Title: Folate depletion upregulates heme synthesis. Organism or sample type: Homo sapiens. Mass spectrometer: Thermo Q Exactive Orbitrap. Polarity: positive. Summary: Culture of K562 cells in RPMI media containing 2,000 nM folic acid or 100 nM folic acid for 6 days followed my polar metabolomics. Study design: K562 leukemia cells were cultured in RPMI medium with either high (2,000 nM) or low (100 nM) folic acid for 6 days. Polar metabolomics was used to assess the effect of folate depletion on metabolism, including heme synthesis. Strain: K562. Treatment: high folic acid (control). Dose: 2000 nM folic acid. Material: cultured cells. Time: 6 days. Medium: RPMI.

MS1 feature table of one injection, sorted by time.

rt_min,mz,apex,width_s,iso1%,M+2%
3.83,256.093,4.7e5,24,-,-
3.83,304.139,4.5e5,35,-,-
3.83,428.140,4.1e5,24,-,-
3.83,258.061,3.1e5,45,-,-
3.83,165.066,3.0e5,15,-,-
3.83,118.050,2.5e5,22,-,-
3.83,334.077,2.2e5,17,-,-
3.83,333.093,2.2e5,26,-,-
3.83,230.103,1.8e5,17,-,-
3.83,163.133,1.8e5,26,-,-
3.83,238.092,1.7e5,17,-,-
3.83,407.152,1.6e5,11,-,-
3.83,785.589,1.4e5,15,-,-
3.87,174.076,1.6e6,17,11,-
3.87,385.170,7.0e5,22,-,-
3.87,313.103,5.4e5,22,-,-
3.87,272.040,5.1e5,22,-,-
3.87,201.051,3.7e5,39,-,-
3.87,144.066,3.3e5,26,-,-
3.87,197.056,2.8e5,22,-,-
3.87,312.033,2.7e5,19,-,-
3.87,331.114,1.8e5,26,-,-
3.87,231.050,1.8e5,22,-,-
3.87,238.071,1.8e5,32,-,-
3.87,180.030,1.8e5,19,-,-
3.87,265.082,1.8e5,13,-,-
3.87,354.140,1.8e5,24,-,-
3.87,303.071,1.6e5,43,-,-
3.87,813.685,1.5e5,22,-,-
3.87,375.091,1.5e5,13,-,-
3.87,224.067,1.4e5,9,-,-
3.87,774.600,1.3e5,22,-,-
3.91,239.103,1.2e6,19,18,-
3.91,419.130,7.1e5,17,-,-
3.91,377.119,5.6e5,28,-,-
3.91,240.051,3.1e5,24,-,-
3.91,310.114,3.1e5,19,-,-
3.91,235.071,2.7e5,17,-,-
3.91,288.108,2.6e5,26,-,-
3.91,244.101,2.6e5,13,-,-
3.91,264.108,2.5e5,30,-,-
3.91,260.124,2.5e5,32,-,-
3.91,341.098,2.3e5,32,-,-
3.91,378.104,2.3e5,17,-,-
3.91,198.088,2.3e5,28,-,-
3.91,815.636,2.0e5,32,-,-
3.91,402.065,2.0e5,22,-,-
3.91,326.108,2.0e5,30,-,-
3.91,307.077,1.9e5,17,-,-
3.91,263.124,1.9e5,43,-,-
3.91,254.114,1.8e5,37,-,-
3.91,208.061,1.8e5,37,-,-
3.91,425.158,1.7e5,11,-,-
3.91,121.003,1.7e5,11,-,-
3.91,347.109,1.5e5,30,-,-
3.91,297.071,1.5e5,37,-,-
3.91,773.625,1.5e5,13,-,-
3.91,748.613,1.4e5,19,-,-
3.91,806.571,1.4e5,15,-,-
3.91,433.332,1.4e5,11,-,-
3.91,228.232,1.4e5,13,-,-
3.94,171.040,8.5e5,19,-,-
3.94,228.051,5.9e5,30,-,-
3.94,397.109,4.6e5,26,-,-
3.94,255.061,3.7e5,28,-,-
3.94,157.170,3.5e5,60,-,-
3.94,151.080,3.1e5,22,-,-
3.94,358.077,2.9e5,28,-,-
3.94,214.091,2.6e5,35,-,-
3.94,315.174,2.5e5,22,-,-
3.94,707.542,2.2e5,35,-,-
3.94,226.083,2.1e5,28,-,-
3.94,332.098,2.1e5,28,-,-
3.94,190.035,2.0e5,17,-,-
3.94,809.588,2.0e5,15,-,-
3.94,217.118,1.9e5,19,-,-
3.94,158.045,1.9e5,22,-,-
3.94,159.029,1.8e5,15,-,-
3.94,158.009,1.8e5,15,-,-
3.94,228.106,1.7e5,19,-,-
3.94,327.082,1.7e5,26,-,-
3.94,370.135,1.6e5,15,-,-
3.94,336.129,1.6e5,22,-,-
3.94,249.108,1.5e5,13,-,-
3.94,230.114,1.2e5,15,-,-
3.94,233.056,1.1e5,9,-,-
3.98,338.108,1.0e6,35,16,-
3.98,215.067,9.0e5,32,-,-
3.98,124.040,7.4e5,17,-,-
3.98,321.082,5.1e5,24,-,-
3.98,308.098,4.8e5,33,-,-
3.98,266.025,3.7e5,17,-,-
3.98,224.103,3.3e5,26,-,-
3.98,195.077,2.5e5,37,-,-
3.98,745.594,2.5e5,73,-,-
3.98,146.981,2.0e5,43,-,-
3.98,316.066,1.9e5,19,-,-
3.98,790.623,1.9e5,30,-,-
3.98,278.124,1.8e5,37,-,-
3.98,217.107,1.8e5,30,-,-
